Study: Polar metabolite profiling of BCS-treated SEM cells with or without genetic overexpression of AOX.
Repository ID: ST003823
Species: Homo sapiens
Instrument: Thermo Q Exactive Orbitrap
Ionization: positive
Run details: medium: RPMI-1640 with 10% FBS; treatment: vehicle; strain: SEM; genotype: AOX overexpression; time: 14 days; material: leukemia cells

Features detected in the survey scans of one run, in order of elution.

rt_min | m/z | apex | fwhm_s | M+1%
9.58 | 479.129 | 2.4e5 | 7 | -
9.58 | 354.058 | 1.5e5 | 4 | -
9.58 | 339.062 | 1.2e5 | 6 | -
9.58 | 327.076 | 8.2e4 | 22 | -
9.58 | 178.159 | 8.0e4 | 9 | -
9.58 | 183.101 | 6.8e4 | 13 | -
9.58 | 386.189 | 6.5e4 | 6 | -
9.58 | 452.320 | 6.3e4 | 16 | -
9.58 | 255.008 | 6.3e4 | 7 | -
9.61 | 170.042 | 5.6e5 | 9 | -
9.61 | 238.044 | 5.3e5 | 9 | -
9.61 | 317.081 | 5.0e5 | 9 | -
9.61 | 537.040 | 3.6e5 | 28 | -
9.61 | 131.047 | 2.7e5 | 9 | -
9.61 | 295.112 | 2.4e5 | 9 | -
9.61 | 153.070 | 2.1e5 | 12 | -
9.61 | 146.165 | 1.8e5 | 22 | -
9.61 | 226.037 | 1.7e5 | 10 | -
9.61 | 198.052 | 1.6e5 | 7 | -
9.61 | 332.077 | 1.4e5 | 10 | -
9.61 | 388.110 | 1.3e5 | 10 | -
9.61 | 177.159 | 1.2e5 | 25 | -
9.61 | 480.111 | 1.1e5 | 7 | -
9.61 | 145.097 | 1.1e5 | 7 | -
9.61 | 155.106 | 1.0e5 | 22 | -
9.61 | 152.128 | 9.7e4 | 10 | -
9.61 | 260.076 | 9.0e4 | 6 | -
9.61 | 157.133 | 8.2e4 | 12 | -
9.61 | 107.070 | 8.1e4 | 10 | -
9.61 | 135.060 | 7.9e4 | 9 | -
9.63 | 113.107 | 5.0e5 | 175 | -
9.63 | 280.135 | 2.3e5 | 27 | -
9.63 | 89.054 | 2.1e5 | 10 | -
9.63 | 107.065 | 2.0e5 | 7 | -
9.63 | 144.138 | 2.0e5 | 39 | -
9.63 | 86.095 | 1.7e5 | 9 | -
9.63 | 227.102 | 1.6e5 | 12 | -
9.63 | 194.084 | 1.6e5 | 12 | -
9.63 | 131.162 | 1.2e5 | 12 | -
9.63 | 272.171 | 1.2e5 | 24 | -
